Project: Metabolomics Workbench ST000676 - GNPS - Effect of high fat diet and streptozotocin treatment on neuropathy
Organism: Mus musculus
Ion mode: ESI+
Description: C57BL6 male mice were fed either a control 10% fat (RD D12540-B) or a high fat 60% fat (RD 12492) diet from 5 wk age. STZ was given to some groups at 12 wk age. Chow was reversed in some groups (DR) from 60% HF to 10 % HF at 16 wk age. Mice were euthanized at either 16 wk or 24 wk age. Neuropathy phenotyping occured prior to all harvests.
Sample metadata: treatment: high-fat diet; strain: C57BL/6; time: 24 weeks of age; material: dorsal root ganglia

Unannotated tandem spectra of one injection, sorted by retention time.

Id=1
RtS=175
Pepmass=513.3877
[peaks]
x=59.0626 intensity=31
x=89.0585 intensity=30
x=133.0858 intensity=30
x=221.1343 intensity=38
x=240.2326 intensity=190
x=256.2984 intensity=85
x=384.2409 intensity=50
x=452.2417 intensity=50
x=453.1956 intensity=58
x=453.3373 intensity=54
x=496.3658 intensity=54
x=504.8684 intensity=274
x=504.8917 intensity=51
x=513.3889 intensity=999

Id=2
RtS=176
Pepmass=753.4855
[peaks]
x=121.0641 intensity=28
x=165.0866 intensity=55
x=247.1998 intensity=46
x=256.2998 intensity=73
x=257.3051 intensity=35
x=291.2239 intensity=23
x=609.2796 intensity=41
x=681.9046 intensity=26
x=691.2818 intensity=44
x=693.2036 intensity=27
x=735.2482 intensity=36
x=744.9719 intensity=999
x=745.0148 intensity=89
x=753.4827 intensity=989

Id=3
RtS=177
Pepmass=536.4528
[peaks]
x=256.3007 intensity=743
x=257.3020 intensity=999
x=258.3073 intensity=580
x=341.0361 intensity=22
x=536.4564 intensity=386

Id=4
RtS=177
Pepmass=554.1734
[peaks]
x=73.0474 intensity=41
x=207.0284 intensity=127
x=223.0635 intensity=213
x=267.0034 intensity=103
x=281.0500 intensity=263
x=297.0760 intensity=61
x=341.0135 intensity=97
x=355.0695 intensity=642
x=371.1032 intensity=999
x=445.1261 intensity=43
x=513.2859 intensity=69
x=537.1573 intensity=91
x=537.4408 intensity=130
x=554.1796 intensity=220

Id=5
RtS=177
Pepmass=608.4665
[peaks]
x=133.0855 intensity=13
x=256.2913 intensity=18
x=256.3040 intensity=68
x=301.1341 intensity=15
x=309.2775 intensity=651
x=313.1433 intensity=23
x=330.1652 intensity=17
x=449.2450 intensity=16
x=467.3785 intensity=20
x=488.2942 intensity=24
x=548.3076 intensity=20
x=548.3428 intensity=29
x=591.4484 intensity=162
x=608.4725 intensity=999

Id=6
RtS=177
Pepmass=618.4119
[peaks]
x=229.1430 intensity=234
x=256.2975 intensity=327
x=256.3191 intensity=39
x=257.3090 intensity=29
x=280.1385 intensity=54
x=334.1360 intensity=78
x=339.2932 intensity=92
x=339.3084 intensity=34
x=390.2697 intensity=116
x=455.3279 intensity=26
x=477.4017 intensity=179
x=600.3898 intensity=144
x=600.4323 intensity=109
x=618.4080 intensity=999

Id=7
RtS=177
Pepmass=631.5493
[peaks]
x=59.0623 intensity=11
x=256.2997 intensity=502
x=301.1483 intensity=59
x=302.1774 intensity=30
x=376.2648 intensity=25
x=511.2948 intensity=38
x=527.1964 intensity=20
x=571.3212 intensity=41
x=631.5579 intensity=999

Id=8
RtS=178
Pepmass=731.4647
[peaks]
x=121.0642 intensity=27
x=191.1419 intensity=36
x=213.0580 intensity=33
x=256.2991 intensity=39
x=257.2986 intensity=43
x=602.2833 intensity=99
x=651.3790 intensity=34
x=651.3952 intensity=34
x=658.3517 intensity=28
x=658.3906 intensity=28
x=714.3998 intensity=116
x=714.4321 intensity=41
x=722.9548 intensity=957
x=731.4703 intensity=999

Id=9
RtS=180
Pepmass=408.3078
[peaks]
x=81.0190 intensity=65
x=149.0228 intensity=374
x=167.0351 intensity=52
x=178.1211 intensity=46
x=206.1524 intensity=65
x=220.1667 intensity=44
x=221.1753 intensity=424
x=250.1772 intensity=602
x=266.1736 intensity=225
x=362.3027 intensity=151
x=391.2848 intensity=255
x=391.3407 intensity=123
x=406.2940 intensity=160
x=408.3076 intensity=999

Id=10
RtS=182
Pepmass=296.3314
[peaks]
x=121.0290 intensity=31
x=149.0231 intensity=999
x=205.0852 intensity=203
x=279.1590 intensity=222
x=296.3311 intensity=380

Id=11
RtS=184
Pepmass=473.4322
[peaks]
x=59.0625 intensity=220
x=88.1121 intensity=999
x=102.1295 intensity=34
x=257.2946 intensity=36
x=305.1369 intensity=188
x=413.2504 intensity=138
x=415.2881 intensity=93
x=427.2309 intensity=94

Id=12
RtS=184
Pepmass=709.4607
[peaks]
x=121.0665 intensity=46
x=184.0727 intensity=36
x=209.1044 intensity=40
x=256.2938 intensity=22
x=257.3015 intensity=222
x=291.2396 intensity=47
x=700.9264 intensity=701
x=700.9575 intensity=999

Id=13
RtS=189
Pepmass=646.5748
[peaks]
x=256.2997 intensity=999
x=301.1416 intensity=856
x=302.1448 intensity=616
x=367.2822 intensity=68
x=368.2879 intensity=115
x=505.3936 intensity=26
x=646.5755 intensity=370

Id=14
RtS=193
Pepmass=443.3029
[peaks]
x=309.2107 intensity=999
x=323.2289 intensity=639
x=324.2245 intensity=26
x=327.2107 intensity=33
x=341.2363 intensity=30
x=353.2395 intensity=23
x=383.2496 intensity=264
x=383.2807 intensity=39

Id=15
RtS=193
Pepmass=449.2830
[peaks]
x=59.0627 intensity=293
x=104.9922 intensity=79
x=307.2493 intensity=32
x=315.2159 intensity=21
x=315.2303 intensity=23
x=367.2836 intensity=999
x=389.2617 intensity=253
x=449.2823 intensity=336

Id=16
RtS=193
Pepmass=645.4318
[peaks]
x=300.1841 intensity=30
x=301.0739 intensity=57
x=301.1400 intensity=999
x=367.2815 intensity=113
x=525.2661 intensity=23
x=585.4113 intensity=24
x=645.4340 intensity=328

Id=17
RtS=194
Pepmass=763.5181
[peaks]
x=309.2117 intensity=144
x=383.2468 intensity=69
x=401.2593 intensity=73
x=419.2264 intensity=64
x=475.2935 intensity=11
x=579.4487 intensity=15
x=615.4210 intensity=11
x=635.4902 intensity=100
x=653.4996 intensity=190
x=690.4431 intensity=20
x=690.4695 intensity=21
x=703.4811 intensity=11
x=727.5356 intensity=222
x=763.5143 intensity=999

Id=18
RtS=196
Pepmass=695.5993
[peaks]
x=59.0620 intensity=32
x=310.3112 intensity=47
x=310.3507 intensity=32
x=350.3039 intensity=84
x=351.3103 intensity=999
x=351.3422 intensity=26
x=413.2638 intensity=70
x=415.2694 intensity=37
x=417.3213 intensity=75
x=580.5242 intensity=66
x=580.5532 intensity=77
x=580.5947 intensity=44
x=678.4178 intensity=36
x=695.6014 intensity=329

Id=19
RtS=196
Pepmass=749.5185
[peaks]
x=191.1401 intensity=157
x=405.2752 intensity=141
x=465.2449 intensity=341
x=615.4515 intensity=123
x=615.4772 intensity=109
x=629.4689 intensity=139
x=642.3552 intensity=354
x=689.4651 intensity=353
x=689.4923 intensity=713
x=689.5141 intensity=520
x=698.4166 intensity=525
x=698.4407 intensity=236
x=714.4066 intensity=273
x=749.5226 intensity=999

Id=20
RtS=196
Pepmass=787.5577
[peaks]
x=309.2029 intensity=620
x=383.2669 intensity=318
x=443.2037 intensity=228
x=443.2594 intensity=999
x=443.2794 intensity=791
x=635.4811 intensity=410
x=667.4997 intensity=420
x=667.5322 intensity=210
x=727.4358 intensity=219
x=727.4573 intensity=293
x=727.4796 intensity=219
x=727.5341 intensity=731
x=727.5540 intensity=502
x=728.4830 intensity=585

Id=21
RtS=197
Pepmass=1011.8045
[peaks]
x=309.2048 intensity=224
x=667.5120 intensity=999
x=667.5523 intensity=26
x=727.4986 intensity=110
x=951.7072 intensity=220

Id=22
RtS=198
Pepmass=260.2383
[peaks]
x=98.9751 intensity=746
x=132.0755 intensity=38
x=133.0874 intensity=86
x=140.0012 intensity=222
x=147.1038 intensity=43
x=158.9957 intensity=280
x=159.0300 intensity=180
x=200.0215 intensity=72
x=200.0530 intensity=50
x=200.0635 intensity=61
x=219.0554 intensity=70
x=219.0917 intensity=57
x=243.1758 intensity=34
x=260.2366 intensity=999

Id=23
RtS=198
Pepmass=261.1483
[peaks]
x=98.9753 intensity=999
x=99.9803 intensity=517
x=133.0886 intensity=716
x=140.0066 intensity=183
x=141.0098 intensity=710
x=158.9964 intensity=98
x=159.9925 intensity=196
x=160.0380 intensity=131
x=161.1111 intensity=131
x=201.0251 intensity=110
x=201.0687 intensity=220
x=244.1838 intensity=242

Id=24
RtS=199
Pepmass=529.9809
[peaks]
x=57.0803 intensity=10
x=58.0668 intensity=19
x=140.1422 intensity=99
x=256.2644 intensity=74
x=256.2842 intensity=10
x=417.2708 intensity=17
x=417.2981 intensity=30
x=417.8436 intensity=17
x=473.9144 intensity=208
x=529.9781 intensity=999

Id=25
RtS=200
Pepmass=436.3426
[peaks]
x=149.0231 intensity=410
x=167.0332 intensity=93
x=270.3099 intensity=23
x=279.1612 intensity=41
x=365.1593 intensity=27
x=376.2766 intensity=27
x=377.1117 intensity=34
x=377.1287 intensity=99
x=391.2856 intensity=554
x=418.3724 intensity=22
x=419.3324 intensity=22
x=419.3509 intensity=22
x=419.3717 intensity=32
x=436.3390 intensity=999

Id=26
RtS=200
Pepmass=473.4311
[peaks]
x=59.0635 intensity=312
x=88.0759 intensity=112
x=88.1137 intensity=999
x=270.3180 intensity=74
x=353.2252 intensity=84
x=353.2451 intensity=112
x=413.2357 intensity=61
x=413.2557 intensity=490
x=413.2728 intensity=511
x=413.3203 intensity=91
x=415.2682 intensity=30
x=417.2210 intensity=137
x=432.2440 intensity=93
x=438.2319 intensity=125

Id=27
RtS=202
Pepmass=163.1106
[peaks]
x=77.0404 intensity=330
x=79.0553 intensity=78
x=93.0671 intensity=51
x=105.0363 intensity=224
x=107.0475 intensity=895
x=120.0832 intensity=38
x=135.0827 intensity=399
x=147.0946 intensity=85
x=163.1097 intensity=999

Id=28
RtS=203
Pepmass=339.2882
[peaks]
x=59.0637 intensity=68
x=59.0790 intensity=10
x=60.0844 intensity=55
x=98.9770 intensity=36
x=127.0868 intensity=10
x=158.9950 intensity=46
x=219.0129 intensity=20
x=219.0241 intensity=30
x=256.1233 intensity=14
x=256.9722 intensity=22
x=280.9447 intensity=23
x=321.1587 intensity=24
x=321.2985 intensity=97
x=339.2882 intensity=999

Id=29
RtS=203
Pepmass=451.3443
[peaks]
x=59.0643 intensity=999
x=60.0677 intensity=103
x=60.0813 intensity=69
x=60.0886 intensity=60
x=173.0831 intensity=88
x=315.2333 intensity=158
x=349.2288 intensity=125
x=349.2486 intensity=166
x=350.2459 intensity=847
x=392.2985 intensity=176
x=410.2748 intensity=225
x=433.3590 intensity=93
x=433.3986 intensity=139
x=434.3733 intensity=185

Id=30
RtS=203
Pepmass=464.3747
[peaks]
x=74.0993 intensity=95
x=125.0005 intensity=27
x=180.9794 intensity=28
x=184.0760 intensity=18
x=223.0624 intensity=23
x=270.3185 intensity=54
x=297.2793 intensity=16
x=306.2705 intensity=20
x=341.0126 intensity=26
x=423.3295 intensity=189
x=429.1031 intensity=29
x=446.3925 intensity=23
x=447.1227 intensity=20
x=464.3805 intensity=999

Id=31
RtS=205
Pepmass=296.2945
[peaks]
x=121.0281 intensity=34
x=149.0229 intensity=999
x=205.0845 intensity=187
x=279.1576 intensity=214
x=296.2938 intensity=177

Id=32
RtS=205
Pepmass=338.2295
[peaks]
x=59.0619 intensity=999
x=60.0655 intensity=303
x=60.0835 intensity=444
x=102.0901 intensity=72
x=149.0188 intensity=241
x=205.0845 intensity=128
x=256.2652 intensity=369
x=268.3107 intensity=220
x=279.1579 intensity=479
x=296.1811 intensity=62
x=310.3035 intensity=95
x=320.2844 intensity=289
x=320.3050 intensity=160
x=321.2569 intensity=257

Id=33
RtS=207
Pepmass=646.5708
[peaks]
x=256.2998 intensity=999
x=270.3159 intensity=106
x=339.2958 intensity=43
x=363.2608 intensity=73
x=363.3244 intensity=42
x=376.2578 intensity=51
x=377.2625 intensity=68
x=505.4162 intensity=21
x=628.4380 intensity=29
x=646.5727 intensity=421

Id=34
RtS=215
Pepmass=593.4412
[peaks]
x=89.0602 intensity=25
x=133.0851 intensity=45
x=177.1111 intensity=35
x=221.1392 intensity=20
x=284.2943 intensity=95
x=284.3285 intensity=23
x=296.3311 intensity=194
x=298.3096 intensity=36
x=310.3106 intensity=69
x=341.3452 intensity=13
x=450.2743 intensity=13
x=458.7883 intensity=15
x=584.9286 intensity=209
x=593.4417 intensity=999

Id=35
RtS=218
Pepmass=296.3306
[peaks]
x=121.0285 intensity=27
x=149.0230 intensity=994
x=205.0855 intensity=150
x=279.1600 intensity=146
x=296.3317 intensity=999

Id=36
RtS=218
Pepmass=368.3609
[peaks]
x=59.0626 intensity=999
x=88.1110 intensity=667
x=89.1164 intensity=403
x=102.0930 intensity=82
x=205.1980 intensity=78
x=298.3157 intensity=94
x=310.3202 intensity=96
x=323.3044 intensity=183
x=323.3170 intensity=244
x=326.2975 intensity=123
x=326.3115 intensity=159
x=333.2692 intensity=186
x=350.3457 intensity=370
x=351.3202 intensity=305

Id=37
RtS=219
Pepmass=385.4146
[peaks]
x=59.0633 intensity=29
x=88.1131 intensity=999
x=102.1268 intensity=39
x=284.2917 intensity=22
x=298.3090 intensity=101
x=327.3283 intensity=33
x=367.3303 intensity=49
x=368.3599 intensity=95
x=368.3948 intensity=31
x=385.4108 intensity=404

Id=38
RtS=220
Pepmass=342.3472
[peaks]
x=59.0626 intensity=102
x=284.2909 intensity=61
x=300.1816 intensity=21
x=301.1418 intensity=999
x=324.3507 intensity=23
x=325.3081 intensity=41

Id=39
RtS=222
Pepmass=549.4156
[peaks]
x=89.0614 intensity=44
x=133.0858 intensity=62
x=177.1105 intensity=46
x=221.1393 intensity=26
x=270.3178 intensity=167
x=271.3185 intensity=236
x=317.1065 intensity=79
x=377.1282 intensity=28
x=406.2437 intensity=21
x=414.7610 intensity=32
x=489.2513 intensity=244
x=540.9052 intensity=276
x=547.3480 intensity=25
x=549.4158 intensity=999

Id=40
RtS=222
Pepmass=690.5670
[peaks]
x=298.3078 intensity=10
x=298.3488 intensity=118
x=299.3041 intensity=12
x=299.3499 intensity=124
x=300.3549 intensity=55
x=392.2917 intensity=22
x=393.2923 intensity=30
x=395.3862 intensity=11
x=413.2653 intensity=10
x=549.4108 intensity=8
x=575.4857 intensity=7
x=630.5520 intensity=31
x=673.3499 intensity=8
x=690.5685 intensity=999

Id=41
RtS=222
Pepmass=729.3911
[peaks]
x=59.0621 intensity=64
x=271.3096 intensity=73
x=273.1720 intensity=13
x=338.3305 intensity=15
x=338.3786 intensity=79
x=339.3542 intensity=15
x=339.3820 intensity=101
x=413.2791 intensity=33
x=667.1480 intensity=21
x=669.1289 intensity=107
x=669.1948 intensity=94
x=712.5468 intensity=43
x=729.3957 intensity=999

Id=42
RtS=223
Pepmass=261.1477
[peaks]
x=98.9743 intensity=934
x=99.9807 intensity=544
x=107.0490 intensity=358
x=135.0795 intensity=999
x=140.0022 intensity=273
x=141.0056 intensity=383
x=149.0975 intensity=113
x=158.9999 intensity=262
x=159.0314 intensity=436
x=160.0323 intensity=58
x=166.1010 intensity=89
x=191.1371 intensity=191
x=201.0573 intensity=65
x=219.1133 intensity=205

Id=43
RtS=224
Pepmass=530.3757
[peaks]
x=58.0697 intensity=20
x=74.0982 intensity=89
x=140.1455 intensity=30
x=257.2668 intensity=15
x=317.0956 intensity=16
x=346.2508 intensity=10
x=413.2535 intensity=9
x=417.2961 intensity=11
x=457.2974 intensity=11
x=473.9131 intensity=21
x=474.4145 intensity=34
x=495.3762 intensity=7
x=513.4155 intensity=7
x=530.3786 intensity=999

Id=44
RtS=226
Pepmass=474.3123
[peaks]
x=289.0979 intensity=49
x=345.1614 intensity=173
x=401.2229 intensity=726
x=457.2857 intensity=999
x=474.3140 intensity=104

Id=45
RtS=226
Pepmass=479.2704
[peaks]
x=88.1125 intensity=473
x=89.1157 intensity=113
x=413.2665 intensity=17
x=479.2650 intensity=999

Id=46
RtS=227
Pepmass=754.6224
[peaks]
x=297.3203 intensity=20
x=297.3446 intensity=20
x=298.3021 intensity=39
x=298.3240 intensity=17
x=298.3460 intensity=619
x=364.2214 intensity=72
x=364.3211 intensity=29
x=401.2238 intensity=91
x=413.2479 intensity=29
x=457.2775 intensity=30
x=457.2995 intensity=83
x=459.2921 intensity=73
x=695.4720 intensity=30
x=754.6229 intensity=999

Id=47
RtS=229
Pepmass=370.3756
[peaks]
x=59.0636 intensity=469
x=88.1120 intensity=84
x=254.2850 intensity=147
x=310.3127 intensity=210
x=311.3120 intensity=95
x=312.3248 intensity=290
x=314.2991 intensity=177
x=324.3316 intensity=75
x=325.3272 intensity=279
x=335.2485 intensity=76
x=335.3427 intensity=76
x=352.3546 intensity=312
x=352.3940 intensity=833
x=353.3436 intensity=999

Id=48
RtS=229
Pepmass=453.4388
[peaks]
x=59.0622 intensity=229
x=88.1148 intensity=20
x=118.1263 intensity=18
x=175.1361 intensity=22
x=359.3623 intensity=32
x=366.3675 intensity=24
x=393.0415 intensity=25
x=397.2852 intensity=33
x=413.2645 intensity=179
x=418.2838 intensity=34
x=418.3295 intensity=49
x=435.4075 intensity=26
x=436.3965 intensity=70
x=453.4399 intensity=999

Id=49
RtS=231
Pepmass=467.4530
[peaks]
x=59.0643 intensity=41
x=141.0535 intensity=21
x=149.0222 intensity=43
x=307.2292 intensity=47
x=380.3579 intensity=52
x=409.1747 intensity=90
x=449.4496 intensity=343
x=449.4645 intensity=75
x=450.3449 intensity=56
x=450.3929 intensity=56
x=450.4348 intensity=56
x=467.4552 intensity=999

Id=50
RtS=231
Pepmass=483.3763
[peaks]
x=59.0634 intensity=37
x=88.1162 intensity=68
x=89.1222 intensity=26
x=133.0921 intensity=51
x=146.0923 intensity=25
x=177.1208 intensity=9
x=221.1385 intensity=41
x=423.2638 intensity=28
x=448.4255 intensity=73
x=465.4533 intensity=30
x=466.4161 intensity=74
x=474.8577 intensity=362
x=483.3758 intensity=999

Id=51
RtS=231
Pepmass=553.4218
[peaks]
x=59.0630 intensity=111
x=59.0817 intensity=20
x=256.2960 intensity=11
x=256.3220 intensity=42
x=493.2578 intensity=44
x=536.4548 intensity=15
x=553.4158 intensity=999

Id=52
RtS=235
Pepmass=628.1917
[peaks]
x=207.0310 intensity=60
x=223.0638 intensity=213
x=266.9998 intensity=155
x=281.0497 intensity=148
x=297.0876 intensity=58
x=341.0213 intensity=143
x=355.0688 intensity=861
x=371.1008 intensity=999
x=389.1012 intensity=34
x=429.0902 intensity=134
x=445.1180 intensity=205
x=593.1685 intensity=37
x=611.1839 intensity=42
x=628.1965 intensity=809

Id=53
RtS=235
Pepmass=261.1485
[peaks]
x=98.9760 intensity=999
x=99.9799 intensity=734
x=139.9994 intensity=252
x=141.0091 intensity=190
x=142.0846 intensity=127
x=158.9937 intensity=403
x=159.0302 intensity=403
x=160.0026 intensity=67
x=160.0116 intensity=135
x=160.0355 intensity=404
x=201.0770 intensity=227
x=220.0583 intensity=237

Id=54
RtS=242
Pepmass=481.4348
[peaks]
x=140.1450 intensity=75
x=167.9944 intensity=103
x=284.3288 intensity=717
x=285.3338 intensity=521
x=308.3319 intensity=145
x=421.2191 intensity=66
x=425.3741 intensity=233
x=459.3300 intensity=86
x=463.2565 intensity=67
x=463.4571 intensity=469
x=463.4832 intensity=69
x=464.4385 intensity=161
x=464.4694 intensity=77
x=481.4349 intensity=999

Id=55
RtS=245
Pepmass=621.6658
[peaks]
x=284.3315 intensity=999
x=338.3424 intensity=520
x=621.6673 intensity=270

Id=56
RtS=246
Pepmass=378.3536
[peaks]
x=59.0646 intensity=188
x=100.1136 intensity=214
x=254.2827 intensity=262
x=256.9612 intensity=125
x=257.9646 intensity=59
x=262.0524 intensity=67
x=284.3313 intensity=999
x=295.1739 intensity=71
x=319.3080 intensity=59
x=342.3891 intensity=46
x=350.3560 intensity=92
x=360.3258 intensity=62
x=361.2968 intensity=117
x=361.3481 intensity=62

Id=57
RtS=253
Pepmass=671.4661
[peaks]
x=284.3307 intensity=255
x=285.3295 intensity=42
x=301.1385 intensity=94
x=393.2969 intensity=999
x=609.2928 intensity=26
x=611.2856 intensity=26

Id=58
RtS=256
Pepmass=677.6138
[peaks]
x=284.3316 intensity=666
x=285.3354 intensity=999
x=286.3378 intensity=557
x=287.3413 intensity=162
x=394.3654 intensity=23
x=677.6224 intensity=736

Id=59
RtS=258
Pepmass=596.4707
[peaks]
x=89.0591 intensity=20
x=133.0842 intensity=33
x=284.3311 intensity=999
x=285.3335 intensity=93
x=327.1990 intensity=40
x=495.4881 intensity=33
x=579.4839 intensity=413

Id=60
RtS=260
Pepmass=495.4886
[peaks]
x=208.1727 intensity=11
x=210.1852 intensity=16
x=270.3139 intensity=9
x=284.3271 intensity=7
x=301.1401 intensity=18
x=308.3341 intensity=19
x=413.2665 intensity=328
x=437.4232 intensity=13
x=460.4489 intensity=29
x=477.2356 intensity=17
x=477.4794 intensity=273
x=478.3829 intensity=13
x=478.4575 intensity=70
x=495.4884 intensity=999

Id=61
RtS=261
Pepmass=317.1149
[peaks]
x=59.0620 intensity=21
x=163.1164 intensity=7
x=179.0904 intensity=15
x=256.9546 intensity=57
x=256.9689 intensity=170
x=264.2394 intensity=18
x=282.2533 intensity=36
x=300.2752 intensity=28
x=300.3081 intensity=19
x=317.1179 intensity=999

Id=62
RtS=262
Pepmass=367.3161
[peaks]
x=88.1133 intensity=999
x=89.1164 intensity=307
x=110.0621 intensity=33
x=280.1012 intensity=33
x=297.3427 intensity=24
x=322.3143 intensity=72
x=325.3177 intensity=29
x=339.3563 intensity=43
x=349.3317 intensity=149

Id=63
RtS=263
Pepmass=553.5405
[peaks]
x=59.0623 intensity=52
x=89.0621 intensity=36
x=133.0873 intensity=36
x=177.1067 intensity=59
x=270.3288 intensity=51
x=284.3266 intensity=180
x=285.3381 intensity=47
x=342.3321 intensity=49
x=413.2617 intensity=36
x=477.4699 intensity=252
x=478.4556 intensity=99
x=493.3279 intensity=39
x=495.4829 intensity=999
x=536.4594 intensity=753

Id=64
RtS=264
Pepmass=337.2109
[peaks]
x=59.0625 intensity=999
x=279.0872 intensity=23
x=337.2112 intensity=574

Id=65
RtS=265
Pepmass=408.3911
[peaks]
x=71.0874 intensity=33
x=113.1324 intensity=43
x=149.0222 intensity=999
x=167.0327 intensity=153
x=261.1505 intensity=34
x=279.1592 intensity=123
x=349.3271 intensity=31
x=366.3316 intensity=38
x=391.2852 intensity=640
x=408.3931 intensity=67

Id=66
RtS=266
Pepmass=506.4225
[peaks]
x=88.1123 intensity=999
x=115.0855 intensity=24
x=116.1387 intensity=147
x=153.0920 intensity=28
x=321.1259 intensity=41
x=377.1865 intensity=465
x=433.2608 intensity=142
x=471.2307 intensity=49
x=471.2436 intensity=148
x=489.3018 intensity=148
x=489.3318 intensity=468

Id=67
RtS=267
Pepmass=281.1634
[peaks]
x=121.0279 intensity=46
x=122.0322 intensity=38
x=123.0334 intensity=26
x=149.0233 intensity=592
x=150.0265 intensity=823
x=151.0282 intensity=999
x=205.0863 intensity=48
x=206.0885 intensity=81
x=207.0908 intensity=178
x=281.1664 intensity=235

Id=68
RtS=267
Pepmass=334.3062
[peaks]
x=111.0836 intensity=13
x=124.1124 intensity=7
x=124.1218 intensity=7
x=149.0225 intensity=7
x=208.1413 intensity=9
x=242.2792 intensity=19
x=299.2242 intensity=62
x=317.1533 intensity=21
x=317.1922 intensity=64
x=317.2463 intensity=21
x=334.3084 intensity=999

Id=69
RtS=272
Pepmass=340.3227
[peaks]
x=57.0730 intensity=8
x=70.0672 intensity=9
x=254.2845 intensity=374
x=270.3172 intensity=16
x=280.2992 intensity=35
x=284.2932 intensity=16
x=296.2924 intensity=10
x=298.3112 intensity=199
x=305.3111 intensity=23
x=323.3201 intensity=49
x=340.3269 intensity=999

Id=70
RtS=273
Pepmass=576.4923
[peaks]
x=102.1303 intensity=33
x=103.1325 intensity=21
x=149.0244 intensity=24
x=298.3468 intensity=999
x=334.2389 intensity=20
x=576.4957 intensity=324

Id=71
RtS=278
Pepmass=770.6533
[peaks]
x=296.3282 intensity=25
x=297.3351 intensity=30
x=298.3071 intensity=17
x=298.3452 intensity=401
x=305.1324 intensity=9
x=361.1948 intensity=58
x=417.2538 intensity=87
x=418.2498 intensity=12
x=473.3177 intensity=204
x=474.3197 intensity=91
x=475.3174 intensity=63
x=491.3479 intensity=19
x=492.3429 intensity=24
x=770.6518 intensity=999

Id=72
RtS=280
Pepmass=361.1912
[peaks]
x=57.0743 intensity=18
x=67.0593 intensity=16
x=91.0552 intensity=16
x=119.0849 intensity=16
x=175.1084 intensity=16
x=203.1858 intensity=32
x=249.0677 intensity=500
x=301.1382 intensity=17
x=301.1494 intensity=46
x=305.1300 intensity=426
x=320.3526 intensity=23
x=343.2923 intensity=16
x=344.3255 intensity=18
x=361.1940 intensity=999

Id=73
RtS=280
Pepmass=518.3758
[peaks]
x=159.0725 intensity=19
x=249.0644 intensity=44
x=305.1321 intensity=129
x=361.1910 intensity=465
x=417.2575 intensity=435
x=441.3295 intensity=17
x=473.3190 intensity=826
x=518.3785 intensity=999

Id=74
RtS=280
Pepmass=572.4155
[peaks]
x=100.1155 intensity=74
x=256.2605 intensity=6
x=313.2722 intensity=28
x=361.1989 intensity=45
x=414.2773 intensity=24
x=417.2747 intensity=32
x=473.3201 intensity=146
x=473.3472 intensity=9
x=537.4394 intensity=9
x=555.3992 intensity=56
x=572.4229 intensity=999

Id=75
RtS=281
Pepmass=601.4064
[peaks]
x=87.0576 intensity=231
x=129.1029 intensity=566
x=211.0875 intensity=27
x=270.3224 intensity=30
x=290.2896 intensity=31
x=601.4111 intensity=999

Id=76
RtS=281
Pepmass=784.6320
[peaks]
x=361.1936 intensity=200
x=417.2562 intensity=344
x=473.3196 intensity=999
x=784.6310 intensity=790

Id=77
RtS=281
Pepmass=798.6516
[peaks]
x=149.0218 intensity=129
x=167.0330 intensity=40
x=184.0746 intensity=130
x=279.1617 intensity=54
x=325.3607 intensity=49
x=326.2864 intensity=123
x=326.3424 intensity=63
x=326.3793 intensity=251
x=361.1868 intensity=75
x=391.2845 intensity=999
x=473.3147 intensity=167
x=780.5305 intensity=121
x=780.5655 intensity=308
x=780.6068 intensity=51

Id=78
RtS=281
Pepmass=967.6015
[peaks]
x=346.3063 intensity=44
x=347.3117 intensity=33
x=347.3524 intensity=44
x=495.2982 intensity=947
x=495.3257 intensity=40
x=907.4572 intensity=196
x=907.5024 intensity=99
x=967.5952 intensity=999

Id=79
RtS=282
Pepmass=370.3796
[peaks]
x=59.0631 intensity=485
x=88.1137 intensity=11
x=131.0741 intensity=11
x=244.1633 intensity=10
x=282.3144 intensity=76
x=296.3318 intensity=30
x=312.3255 intensity=165
x=335.3307 intensity=27
x=352.3612 intensity=48
x=352.3834 intensity=64
x=353.2465 intensity=18
x=353.3393 intensity=61
x=370.3771 intensity=999

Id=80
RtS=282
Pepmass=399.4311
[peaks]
x=59.0642 intensity=29
x=88.1130 intensity=999
x=129.0561 intensity=53
x=173.0937 intensity=38
x=175.0131 intensity=29
x=205.1991 intensity=42
x=255.1988 intensity=35
x=283.3212 intensity=31
x=299.1632 intensity=63
x=339.3420 intensity=44
x=341.3695 intensity=61
x=381.3833 intensity=100
x=382.3195 intensity=82
x=382.3761 intensity=185

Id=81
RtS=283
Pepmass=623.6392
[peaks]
x=223.0504 intensity=74
x=224.0517 intensity=79
x=270.3165 intensity=61
x=272.2114 intensity=66
x=312.3269 intensity=999
x=336.1772 intensity=73
x=399.0555 intensity=90
x=454.1304 intensity=118
x=455.1300 intensity=130
x=510.1881 intensity=300
x=511.1956 intensity=544
x=566.2550 intensity=138
x=567.2543 intensity=427
x=623.6474 intensity=335

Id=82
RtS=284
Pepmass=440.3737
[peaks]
x=59.0634 intensity=15
x=85.0635 intensity=8
x=170.0817 intensity=23
x=252.2638 intensity=25
x=310.3120 intensity=44
x=352.3652 intensity=23
x=352.3972 intensity=24
x=353.3607 intensity=89
x=356.3171 intensity=28
x=382.3975 intensity=16
x=405.3813 intensity=54
x=422.4124 intensity=19
x=423.3528 intensity=9
x=440.3738 intensity=999

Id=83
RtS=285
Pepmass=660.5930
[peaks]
x=270.3153 intensity=999
x=660.5912 intensity=174

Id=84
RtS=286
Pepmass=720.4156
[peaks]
x=100.1130 intensity=256
x=184.0681 intensity=504
x=270.3157 intensity=216
x=301.1562 intensity=152
x=313.1389 intensity=348
x=391.2785 intensity=173
x=441.2989 intensity=837
x=442.3003 intensity=673
x=547.4607 intensity=153
x=605.5219 intensity=457
x=605.5425 intensity=999
x=605.5683 intensity=296
x=621.3040 intensity=163
x=703.5037 intensity=348

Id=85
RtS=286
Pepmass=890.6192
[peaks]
x=270.3143 intensity=887
x=890.6141 intensity=999

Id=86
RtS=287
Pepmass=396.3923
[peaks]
x=59.0628 intensity=999
x=99.0428 intensity=78
x=102.1273 intensity=79
x=118.0896 intensity=85
x=254.2932 intensity=94
x=270.3152 intensity=129
x=292.2894 intensity=201
x=336.3354 intensity=288
x=338.3426 intensity=108
x=354.3408 intensity=333
x=378.3734 intensity=401
x=378.4042 intensity=401
x=379.3548 intensity=76
x=379.3691 intensity=76

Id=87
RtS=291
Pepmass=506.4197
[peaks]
x=88.1124 intensity=814
x=203.0936 intensity=25
x=321.1243 intensity=82
x=377.1831 intensity=190
x=377.2151 intensity=17
x=400.3774 intensity=24
x=433.2419 intensity=92
x=446.0240 intensity=37
x=446.0761 intensity=50
x=465.3147 intensity=38
x=489.3138 intensity=334
x=497.8700 intensity=40
x=506.4204 intensity=999

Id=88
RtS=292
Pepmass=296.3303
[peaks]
x=121.0293 intensity=31
x=149.0233 intensity=999
x=205.0849 intensity=158
x=279.1598 intensity=169
x=296.3309 intensity=241

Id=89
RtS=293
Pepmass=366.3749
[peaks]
x=88.1130 intensity=999
x=279.0916 intensity=26
x=280.2998 intensity=43
x=284.2925 intensity=38
x=366.3698 intensity=623

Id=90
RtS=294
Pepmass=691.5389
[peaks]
x=184.0719 intensity=123
x=301.1416 intensity=333
x=354.3752 intensity=21
x=413.2657 intensity=999
x=691.5385 intensity=447

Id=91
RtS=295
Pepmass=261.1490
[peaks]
x=98.9747 intensity=999
x=99.9757 intensity=52
x=140.0006 intensity=264
x=141.0082 intensity=367
x=159.0310 intensity=304
x=159.9951 intensity=255
x=160.0068 intensity=130
x=219.0532 intensity=102
